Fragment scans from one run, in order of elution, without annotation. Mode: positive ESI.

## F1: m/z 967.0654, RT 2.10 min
'922.0105','100' / '923.0121','44' /
'924.0173','12' / '809.4888','11' /
'632.3022','9' / '329.2560','8' /
'922.1234','8' / '575.6927','8' /
'616.8132','8' / '622.7119','7' /
'923.1423','7' / '384.8530','7' /
'689.2366','7' / '565.7914','6' /
'612.0338','6' / '770.8474','6' /
'846.8350','6' / '345.2402','6' /
'406.1227','5' / '922.7434','5' /
'405.0699','5' / '875.5871','5'

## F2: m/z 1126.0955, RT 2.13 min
'205.0957','100' / '188.0705','22' /
'528.8263','15' / '98.9268','14' /
'146.0592','14' / '205.0479','14' /
'153.1436','13' / '922.0009','12' /
'209.1127','11' / '907.7096','11' /
'206.0974','11' / '754.9420','11' /
'891.3564','10' / '1075.2605','9' /
'858.1992','9' / '189.0731','9' /
'800.0941','9' / '801.4216','9' /
'819.9399','9' / '843.8587','8' /
'907.0869','8' / '927.7620','8'

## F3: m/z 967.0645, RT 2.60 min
'922.0045','100' / '922.9938','23' /
'188.0686','17' / '923.0331','14' /
'650.9114','12' / '592.9036','12' /
'906.7516','11' / '216.0859','10' /
'126.0066','10' / '743.3643','10' /
'857.1688','10' / '774.0296','9' /
'625.9504','9' / '425.1564','9' /
'469.9107','9' / '618.3348','9' /
'664.7891','9' / '855.1796','9' /
'112.0461','8' / '628.0708','8' /
'844.2110','8' / '308.0084','8'

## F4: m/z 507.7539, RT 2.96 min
'286.1353','100' / '195.0878','73' /
'440.2133','40' / '155.0798','38' /
'116.0671','35' / '383.1946','35' /
'351.1904','32' / '421.7033','30' /
'325.1429','28' / '365.1949','26' /
'420.2276','23' / '167.0912','22' /
'178.0615','22' / '189.0867','21' /
'150.9302','21' / '285.1634','20' /
'189.1277','20' / '268.1302','19' /
'439.2560','19' / '384.2200','19' /
'183.1802','19' / '462.2177','18'

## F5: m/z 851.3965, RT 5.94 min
'437.1917','100' / '808.0219','22' /
'438.1926','21' / '495.1824','13' /
'166.0359','11' / '226.9609','11' /
'804.0125','10' / '281.1282','10' /
'439.2032','10' / '516.9494','10' /
'636.1020','10' / '121.0841','9' /
'451.1930','9' / '235.9575','9' /
'437.2802','9' / '816.7557','9' /
'303.2330','9' / '86.0957','8' /
'728.2990','8' / '749.2781','8' /
'334.1362','8' / '268.2671','8'

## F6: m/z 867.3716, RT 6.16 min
'453.1677','100' / '454.1706','28' /
'455.1638','13' / '437.1934','8' /
'453.1123','3' / '299.0152','2'

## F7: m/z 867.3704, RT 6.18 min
'453.1667','100' / '454.1703','39' /
'437.1900','27' / '455.1695','25' /
'360.2515','18' / '314.1686','16' /
'437.2341','15' / '492.9160','15' /
'321.2084','15' / '438.1959','14' /
'353.1971','13' / '377.0358','13' /
'723.9659','13' / '615.9944','13' /
'684.6733','13' / '176.0675','12' /
'558.2802','12' / '451.1679','12' /
'147.0676','11' / '824.8714','11' /
'222.9273','11' / '262.1555','11'

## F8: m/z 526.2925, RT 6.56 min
'339.2883','100' / '184.0720','24' /
'481.2300','23' / '121.0993','22' /
'340.2915','18' / '131.0885','17' /
'150.1351','16' / '385.2703','16' /
'265.2530','16' / '482.2277','16' /
'106.0549','14' / '175.1111','13' /
'198.1222','13' / '259.9775','13' /
'115.0518','13' / '361.2856','13' /
'98.9844','12' / '141.9776','12' /
'306.2803','12' / '331.1305','12' /
'107.0839','12' / '248.2383','12'

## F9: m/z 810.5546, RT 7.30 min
'184.0726','100' / '335.2499','27' /
'793.5328','25' / '810.5547','23' /
'273.2246','23' / '178.1156','19' /
'482.3329','19' / '342.3027','18' /
'291.2331','18' / '527.2891','18' /
'265.0178','17' / '209.1184','17' /
'133.0855','17' / '324.6768','16' /
'177.1116','15' / '322.0174','15' /
'361.2857','15' / '146.9783','15' /
'483.3329','15' / '175.0943','15' /
'261.1745','15' / '297.8955','14'

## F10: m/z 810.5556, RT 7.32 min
'184.0716','100' / '341.3023','28' /
'810.5573','20' / '546.3437','17' /
'221.1370','16' / '292.2545','13' /
'355.9965','13' / '310.3127','13' /
'133.0852','12' / '336.2649','12' /
'524.3739','12' / '174.9244','11' /
'255.1572','11' / '261.2258','11' /
'273.2285','11' / '342.3103','11' /
'245.1909','10' / '281.1379','10' /
'555.2119','10' / '661.2927','10' /
'149.0945','10' / '159.0967','10'

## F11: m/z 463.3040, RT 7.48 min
'463.3043','100' / '156.0700','13' /
'337.1684','12' / '199.0242','9' /
'377.1923','9' / '261.1874','9' /
'326.1255','9' / '281.1848','8' /
'83.0122','8' / '149.0193','8' /
'86.0957','8' / '313.1615','8' /
'227.0926','8' / '398.3052','8' /
'203.0121','8' / '215.0836','8' /
'243.1938','8' / '331.2392','7' /
'461.2339','7' / '199.1005','7' /
'226.9698','7' / '291.1717','7'

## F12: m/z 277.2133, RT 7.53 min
'149.0227','100' / '121.0257','22' /
'150.0291','14' / '84.0423','8' /
'111.0405','7' / '91.0567','7' /
'133.0990','7' / '97.0927','6' /
'96.0671','6' / '138.0636','6' /
'122.1011','6' / '220.1194','6' /
'231.0971','6' / '158.1104','6' /
'201.0457','6' / '231.1213','6' /
'217.2240','5' / '93.0325','5' /
'122.0265','5' / '175.0560','5' /
'167.0363','5' / '123.1136','5'

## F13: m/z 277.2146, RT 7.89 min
'149.0228','100' / '150.0270','26' /
'121.0280','25' / '115.0645','15' /
'121.0500','14' / '193.1288','10' /
'122.0308','9' / '196.1210','9' /
'64.9655','9' / '238.1056','9' /
'181.0983','8' / '215.1371','8' /
'201.0455','8' / '135.1132','7' /
'219.0559','7' / '145.0997','7' /
'173.1098','7' / '108.0528','6' /
'87.0278','6' / '120.8544','6' /
'221.1320','5'

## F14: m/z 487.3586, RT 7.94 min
'487.3608','100' / '113.8651','16' /
'97.1025','16' / '117.0046','14' /
'121.0994','14' / '296.1654','14' /
'165.0307','12' / '142.9337','12' /
'159.0241','12' / '205.0451','12' /
'451.2984','12' / '184.0744','12' /
'164.9235','11' / '173.0628','11' /
'269.9822','11' / '147.1157','11' /
'319.1096','11' / '123.1158','11' /
'279.1584','11' / '280.2322','11' /
'297.2851','11' / '133.1013','10'

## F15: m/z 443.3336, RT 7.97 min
'443.3348','100' / '132.0986','12' /
'124.0859','12' / '350.3035','11' /
'109.0988','10' / '98.9880','9' /
'308.2628','9' / '96.0767','9' /
'297.1512','9' / '107.0859','8' /
'208.1133','8' / '279.2313','8' /
'122.1032','8' / '235.1273','8' /
'289.2682','8' / '315.2506','8' /
'344.9518','8' / '177.1582','8' /
'347.3112','8' / '400.2789','8' /
'136.0830','8' / '140.8641','8'

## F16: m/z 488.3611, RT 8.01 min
'488.3632','100' / '120.0843','15' /
'305.1531','14' / '226.2501','14' /
'118.0799','12' / '481.9658','10' /
'311.3032','10' / '95.0867','10' /
'326.3011','9' / '215.1867','9' /
'249.1505','9' / '293.1523','9' /
'193.1952','9' / '89.1078','8' /
'189.0047','8' / '191.1395','8' /
'337.1987','8' / '185.0926','8' /
'371.2525','8' / '183.1129','8' /
'471.4327','8' / '202.0389','7'

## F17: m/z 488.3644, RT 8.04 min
'488.3593','100' / '210.1258','29' /
'261.1360','23' / '219.1893','22' /
'286.7015','22' / '164.9338','21' /
'267.2067','21' / '413.3210','20' /
'375.2044','20' / '179.0996','20' /
'330.9680','19' / '201.0626','19' /
'135.0625','18' / '199.0663','18' /
'164.0669','17' / '173.0760','16' /
'247.2404','16' / '317.2022','16' /
'227.2545','15' / '347.2598','15' /
'391.3489','15' / '165.0921','15'

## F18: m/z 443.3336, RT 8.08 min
'443.3333','100' / '142.9438','10' /
'184.0672','9' / '191.0268','6' /
'354.1386','5' / '111.0781','5' /
'231.0758','5' / '385.2701','5' /
'132.0826','5' / '155.0088','5' /
'287.1187','5' / '349.3109','5' /
'241.1519','4' / '261.1405','4' /
'261.1214','4' / '98.1000','4' /
'111.1158','4' / '116.1160','4' /
'118.0821','4' / '316.7984','4' /
'354.1909','4' / '154.1611','4'

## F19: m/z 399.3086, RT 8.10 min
'399.3049','100' / '371.2603','11' /
'175.1462','11' / '296.3022','9' /
'311.2951','8' / '69.0345','8' /
'149.1331','8' / '135.0786','7' /
'338.2180','7' / '333.2754','7' /
'124.0904','7' / '287.1626','7' /
'103.0880','7' / '380.3219','7' /
'394.0912','7' / '167.8568','7' /
'297.2961','7' / '132.0987','6' /
'291.2699','6' / '397.3074','6' /
'184.0772','6' / '111.0824','6'

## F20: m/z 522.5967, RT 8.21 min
'522.5967','100' / '184.0734','18' /
'424.2878','17' / '190.0775','12' /
'303.2162','12' / '121.0665','12' /
'219.1266','12' / '320.0762','12' /
'441.2622','12' / '310.1260','11' /
'166.0691','11' / '439.2518','11' /
'173.1360','10' / '287.3176','10' /
'441.3165','10' / '505.4214','10' /
'293.1797','10' / '120.0799','9' /
'121.0993','9' / '141.1592','9' /
'413.2076','9' / '457.2764','9'

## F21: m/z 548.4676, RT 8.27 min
'548.4648','100' / '270.2784','89' /
'219.1731','65' / '271.2794','52' /
'545.3995','24' / '270.3170','23' /
'184.0736','18' / '546.4042','17' /
'265.1795','16' / '119.0518','15' /
'119.0847','15' / '186.1082','15' /
'220.1738','14' / '278.2392','13' /
'204.9055','13' / '455.1394','13' /
'124.1281','13' / '305.2151','13' /
'121.0643','12' / '325.1839','12' /
'124.0993','12' / '88.0741','12'

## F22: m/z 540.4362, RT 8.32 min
'270.2789','100' / '540.4316','46' /
'327.2021','33' / '133.0888','31' /
'256.2674','25' / '271.2814','21' /
'197.0812','20' / '115.0818','20' /
'94.0361','16' / '85.1045','16' /
'177.1163','15' / '111.1202','15' /
'87.0799','15' / '213.1130','15' /
'134.0918','15' / '170.0947','14' /
'261.1491','14' / '137.1451','14' /
'258.2916','14' / '218.0601','14' /
'270.2243','13' / '87.0409','13'

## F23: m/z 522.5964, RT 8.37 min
'522.5984','100' / '383.3511','13' /
'184.0770','13' / '161.0762','11' /
'178.1122','11' / '238.1211','10' /
'199.0439','9' / '402.4417','9' /
'480.7493','9' / '125.0689','8' /
'218.8384','8' / '121.1038','8' /
'157.0574','8' / '420.3704','8' /
'83.0484','8' / '219.1002','8' /
'255.1383','8' / '136.1179','8' /
'170.1360','8' / '285.2090','8' /
'237.2661','7' / '520.5803','7'

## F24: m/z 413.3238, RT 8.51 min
'413.3214','100' / '184.0717','30' /
'132.0980','28' / '86.0932','22' /
'121.0994','16' / '110.1124','12' /
'217.1026','12' / '252.0961','12' /
'81.0700','12' / '191.1424','12' /
'338.3789','12' / '264.2686','11' /
'114.0519','11' / '323.2957','10' /
'202.0475','10' / '178.1679','10' /
'125.0133','10' / '200.9836','10' /
'262.1005','10' / '316.1904','10' /
'149.0217','10' / '265.2703','10'

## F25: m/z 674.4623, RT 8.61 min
'323.1856','100' / '267.1226','90' /
'324.1904','37' / '184.0724','31' /
'471.2430','27' / '415.1790','26' /
'219.1761','24' / '581.2426','23' /
'433.1855','23' / '527.2949','22' /
'489.2445','21' / '375.2884','18' /
'545.3063','15' / '528.3037','13' /
'671.5822','13' / '268.1214','13' /
'191.1782','11' / '334.7797','11' /
'321.2058','10' / '163.1059','10' /
'638.4254','10' / '364.2921','10'

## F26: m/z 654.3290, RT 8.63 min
'637.3068','100' / '581.2422','99' /
'267.1251','39' / '638.3094','39' /
'525.1752','35' / '582.2439','32' /
'639.3151','29' / '323.1875','23' /
'583.2516','21' / '259.1624','20' /
'393.0864','17' / '433.1877','17' /
'372.2910','17' / '361.2782','17' /
'337.0212','16' / '219.2179','15' /
'526.1843','15' / '264.2731','14' /
'572.2257','14' / '143.9813','14' /
'375.2913','14' / '86.8814','14'

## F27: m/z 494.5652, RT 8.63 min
'494.5657','100' / '448.3538','11' /
'121.0628','10' / '242.2835','9' /
'382.1476','9' / '321.2295','9' /
'179.0897','9' / '184.0772','8' /
'450.2686','8' / '225.0900','8' /
'239.1805','8' / '124.0860','8' /
'339.2827','8' / '163.1541','8' /
'140.0746','7' / '210.0594','7' /
'347.3079','7' / '363.1811','7' /
'327.2176','7' / '381.3358','7' /
'425.1317','7' / '477.8205','7'

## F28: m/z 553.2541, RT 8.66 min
'553.2543','100' / '379.3973','11' /
'409.3682','11' / '137.0936','10' /
'550.6295','10' / '95.0798','10' /
'409.2571','10' / '185.0206','10' /
'301.1434','10' / '409.1928','10' /
'193.0405','10' / '210.0910','9' /
'263.1270','9' / '119.0843','9' /
'102.0753','9' / '140.0772','9' /
'184.0744','9' / '260.1570','9' /
'339.2532','9' / '166.0588','8' /
'189.1823','8' / '297.1410','8'

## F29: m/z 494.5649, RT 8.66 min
'494.5630','100' / '492.3398','13' /
'142.1007','11' / '125.0866','11' /
'449.2988','11' / '422.2960','10' /
'439.1476','10' / '217.1185','10' /
'223.0665','10' / '458.3116','10' /
'180.1473','9' / '149.1357','9' /
'337.1695','9' / '377.3094','9' /
'387.3291','9' / '100.1186','9' /
'477.4423','8' / '86.0938','8' /
'237.1374','8' / '342.2106','8' /
'419.3193','8' / '98.9228','8'

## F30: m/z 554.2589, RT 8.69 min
'554.2632','100' / '355.0771','39' /
'118.0821','32' / '109.1010','24' /
'184.0750','24' / '284.2630','22' /
'191.1808','20' / '121.0622','20' /
'230.1462','20' / '399.3372','18' /
'232.1136','18' / '265.2734','18' /
'187.0966','18' / '165.1099','17' /
'133.0853','17' / '324.2041','17' /
'455.2510','17' / '165.1277','16' /
'420.1839','16' / '301.1740','16' /
'552.4007','16' / '552.3446','15'

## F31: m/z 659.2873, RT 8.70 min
'659.2841','100' / '119.0839','14' /
'289.1805','12' / '583.2496','11' /
'267.1211','10' / '319.2637','10' /
'376.3072','10' / '264.2662','9' /
'582.2357','9' / '528.3143','9' /
'227.0866','9' / '584.2400','8' /
'657.4321','8' / '263.1309','8' /
'247.2090','7' / '531.2745','7' /
'224.0980','7' / '157.0449','7' /
'329.1765','7' / '184.0691','7' /
'363.9619','7' / '363.2607','7'

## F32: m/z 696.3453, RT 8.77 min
'659.2879','100' / '581.2434','41' /
'637.3045','34' / '638.3118','18' /
'582.2463','12' / '393.0883','10' /
'660.2852','9' / '469.1190','7' /
'583.2442','6' / '525.1816','6' /
'526.1891','6' / '357.2757','5' /
'343.2229','5' / '582.3151','5' /
'204.0870','5' / '329.2091','5' /
'337.0218','4' / '331.9487','4' /
'582.3523','4' / '677.2936','4' /
'166.0974','4' / '338.0317','4'

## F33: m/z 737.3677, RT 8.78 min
'735.5240','100' / '184.0714','86' /
'103.1209','38' / '101.0698','23' /
'204.0871','23' / '337.2793','20' /
'637.3074','19' / '620.5797','18' /
'86.0939','18' / '349.2394','18' /
'303.1714','17' / '98.0627','17' /
'125.0023','16' / '455.4930','16' /
'126.9926','16' / '256.0249','15' /
'397.3577','15' / '210.1257','15' /
'638.2974','15' / '456.2519','15' /
'142.1222','14' / '254.2659','14'

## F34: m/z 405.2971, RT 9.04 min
'124.9982','100' / '167.1040','77' /
'403.3206','75' / '317.2412','67' /
'145.1094','60' / '283.2720','56' /
'163.1555','54' / '184.0718','54' /
'200.0126','54' / '293.0812','52' /
'125.0934','51' / '136.0739','51' /
'213.1738','51' / '94.0251','50' /
'250.1841','50' / '153.8381','47' /
'123.0784','46' / '183.0082','46' /
'366.2981','46' / '403.2598','45' /
'83.0792','44' / '382.3460','44'

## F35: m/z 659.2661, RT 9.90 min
'509.1842','100' / '335.1745','44' /
'621.3079','38' / '279.1166','36' /
'215.1417','34' / '565.2473','33' /
'271.2061','32' / '622.3061','25' /
'223.0517','25' / '453.1219','21' /
'659.2642','21' / '519.4474','20' /
'566.2495','18' / '507.3767','13' /
'272.2029','13' / '338.2841','13' /
'193.0422','12' / '202.1267','12' /
'143.0503','12' / '151.1087','12' /
'382.2450','11' / '417.3317','11'

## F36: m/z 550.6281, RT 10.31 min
'550.6230','100' / '492.5370','28' /
'282.3144','16' / '111.1159','14' /
'91.0548','12' / '264.2642','12' /
'101.0774','12' / '373.3121','12' /
'532.5453','12' / '180.0806','12' /
'508.5409','11' / '173.0889','10' /
'277.1824','10' / '331.1304','10' /
'201.1244','10' / '319.2480','10' /
'253.2366','10' / '166.0972','10' /
'254.2812','10' / '184.1095','9' /
'443.9678','9' / '125.0911','9'

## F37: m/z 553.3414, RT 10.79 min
'497.2781','100' / '550.6188','57' /
'498.2826','25' / '441.2146','22' /
'282.3118','20' / '551.6304','20' /
'499.2840','17' / '251.1595','15' /
'534.5554','10' / '520.5859','9' /
'183.1318','9' / '403.3512','9' /
'470.4233','9' / '81.0837','8' /
'551.3423','8' / '132.0987','8' /
'341.3618','8' / '551.1398','7' /
'169.0668','7' / '303.2958','7' /
'327.1959','7' / '147.1181','7'

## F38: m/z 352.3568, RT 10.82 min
'352.3577','100' / '109.1011','21' /
'127.1158','17' / '311.1949','17' /
'279.2383','17' / '188.1396','16' /
'187.1158','15' / '197.1192','15' /
'121.1060','15' / '168.0605','15' /
'156.1371','14' / '230.1370','14' /
'95.0818','14' / '163.1110','14' /
'332.3328','13' / '129.0664','13' /
'317.3156','13' / '189.1361','13' /
'206.8223','13' / '284.2986','13' /
'226.1023','13' / '350.2334','13'

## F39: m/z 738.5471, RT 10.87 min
'738.5470','100' / '312.1913','10' /
'735.5078','9' / '235.2068','9' /
'149.0460','9' / '207.0309','8' /
'456.3630','8' / '205.1077','7' /
'219.1355','7' / '184.0697','7' /
'244.1370','7' / '207.1368','7' /
'706.8456','7' / '295.2493','7' /
'403.2196','6' / '213.1650','6' /
'735.4509','6' / '546.5205','6' /
'327.2967','6' / '608.4001','6' /
'714.2372','6' / '147.1133','6'

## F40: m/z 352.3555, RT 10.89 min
'352.3573','100' / '86.0944','31' /
'81.0712','18' / '125.0934','15' /
'206.1909','15' / '125.0400','15' /
'312.3309','14' / '207.1397','14' /
'279.1817','14' / '119.0801','14' /
'85.0989','13' / '174.0947','13' /
'100.0729','13' / '190.1708','13' /
'224.1456','13' / '104.0510','12' /
'196.1769','12' / '125.1312','12' /
'158.1577','12' / '135.0601','12' /
'311.2613','12' / '111.0803','11'

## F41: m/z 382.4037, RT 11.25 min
'382.4066','100' / '158.1518','27' /
'214.2489','17' / '91.0510','15' /
'175.1124','13' / '113.0985','12' /
'81.0676','11' / '79.0524','11' /
'247.2465','11' / '94.0611','11' /
'324.3379','10' / '95.0900','10' /
'123.1158','10' / '125.1000','10' /
'86.0975','9' / '130.1230','9' /
'380.2147','9' / '172.1678','9' /
'83.0466','8' / '121.1002','8' /
'158.0479','8' / '184.0742','8'

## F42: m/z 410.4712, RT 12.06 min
'410.4725','100' / '132.1010','17' /
'159.1143','16' / '408.2927','13' /
'222.1531','12' / '106.0824','11' /
'214.2449','10' / '123.1180','10' /
'321.3577','9' / '154.0624','9' /
'191.1478','9' / '242.2584','9' /
'95.0854','9' / '137.0564','8' /
'209.1270','8' / '391.3181','8' /
'159.0692','8' / '171.1175','8' /
'391.2827','8' / '204.0926','8' /
'109.0989','8' / '158.1529','8'

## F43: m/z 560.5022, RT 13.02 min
'560.5015','100' / '558.5221','2' /
'125.0712','2' / '486.7348','2' /
'205.1990','2' / '508.5371','2' /
'405.7145','2' / '346.2791','2' /
'455.3914','2' / '149.1335','2' /
'558.5092','2' / '321.1621','2' /
'371.1611','2' / '380.3935','2' /
'444.2993','2' / '203.1426','2' /
'209.1933','2' / '390.2654','2' /
'443.2985','2' / '310.3083','2' /
'329.2057','2' / '542.4981','2'

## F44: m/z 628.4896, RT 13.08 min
'560.5007','100' / '561.5009','42' /
'562.5003','21' / '264.2622','20' /
'285.0047','20' / '508.5436','20' /
'89.1042','19' / '202.9841','19' /
'613.5651','18' / '284.2836','18' /
'509.5503','18' / '487.4604','18' /
'561.5543','17' / '626.4039','17' /
'124.0818','16' / '123.0962','16' /
'353.2198','15' / '171.1204','14' /
'247.1688','14' / '254.2789','13' /
'331.1311','13' / '231.1368','13'

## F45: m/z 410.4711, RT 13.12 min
'410.4725','100' / '168.1118','15' /
'147.1133','14' / '214.2460','13' /
'101.0576','12' / '254.0946','12' /
'81.0748','12' / '391.3063','12' /
'109.1093','12' / '392.2584','12' /
'137.9749','11' / '359.3726','11' /
'167.1133','11' / '264.2665','11' /
'110.1061','11' / '267.0993','11' /
'149.0217','10' / '165.1150','10' /
'225.2301','10' / '174.1314','10' /
'184.0733','10' / '151.0695','10'

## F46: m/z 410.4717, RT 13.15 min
'410.4711','100' / '184.0717','27' /
'264.2626','20' / '186.2196','17' /
'140.1409','16' / '338.1415','16' /
'340.2099','15' / '252.1405','15' /
'272.1457','14' / '139.0746','14' /
'214.2540','14' / '349.1331','14' /
'128.1421','13' / '130.1559','13' /
'123.1159','13' / '185.0604','13' /
'375.2046','13' / '135.1180','13' /
'211.1067','12' / '268.0718','12' /
'101.0697','12' / '269.1241','12'

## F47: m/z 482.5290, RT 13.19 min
'482.5298','100' / '258.2771','23' /
'254.2839','20' / '464.5186','17' /
'230.2526','13' / '480.5278','12' /
'324.3616','12' / '286.3044','11' /
'466.4526','11' / '203.0489','11' /
'238.1211','11' / '130.0959','10' /
'184.0746','10' / '85.0971','10' /
'435.3321','10' / '136.0762','10' /
'260.2854','10' / '230.0648','10' /
'276.9443','9' / '125.0867','9' /
'161.0963','9' / '226.2443','9'

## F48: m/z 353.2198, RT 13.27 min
'148.0869','100' / '230.1405','60' /
'231.1410','20' / '231.1206','16' /
'124.0850','11' / '297.1380','9' /
'125.0712','8' / '189.1122','8' /
'149.0876','8' / '254.1410','7' /
'156.8234','6' / '132.0851','6' /
'190.0980','5' / '237.1682','5' /
'324.1614','5' / '127.8587','5' /
'232.1228','5' / '213.1138','5' /
'255.1252','5' / '184.0720','4' /
'83.0587','4' / '299.1596','4'

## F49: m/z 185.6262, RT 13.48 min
'116.9701','100' / '100.9551','52' /
'118.9664','51' / '124.0901','46' /
'126.9656','39' / '98.9606','29' /
'117.9812','23' / '118.9399','17' /
'84.9416','15' / '131.9722','12' /
'116.0004','12' / '107.0571','11' /
'165.1609','11' / '117.0196','11' /
'128.9634','11' / '160.9777','10' /
'99.9706','10' / '148.0875','10' /
'84.9586','10' / '118.9195','10' /
'130.9452','10' / '165.1175','10'

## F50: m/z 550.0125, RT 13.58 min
'115.9577','100' / '527.9958','21' /
'133.9724','20' / '527.5032','19' /
'441.2913','15' / '471.9723','15' /
'519.4920','15' / '526.9911','14' /
'286.8191','14' / '445.7706','13' /
'448.8354','13' / '505.8235','13' /
'160.0132','13' / '230.8886','12' /
'431.4874','12' / '416.3004','12' /
'467.7390','12' / '510.2457','12' /
'147.1204','12' / '205.0905','12' /
'424.9775','12' / '518.5093','12'

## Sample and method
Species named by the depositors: Pseudomonas aeruginosa group
Mass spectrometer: maXis
Material: sputum culture in artificial CF medium
Setting: pH 5
Data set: WinCF pH Experiments
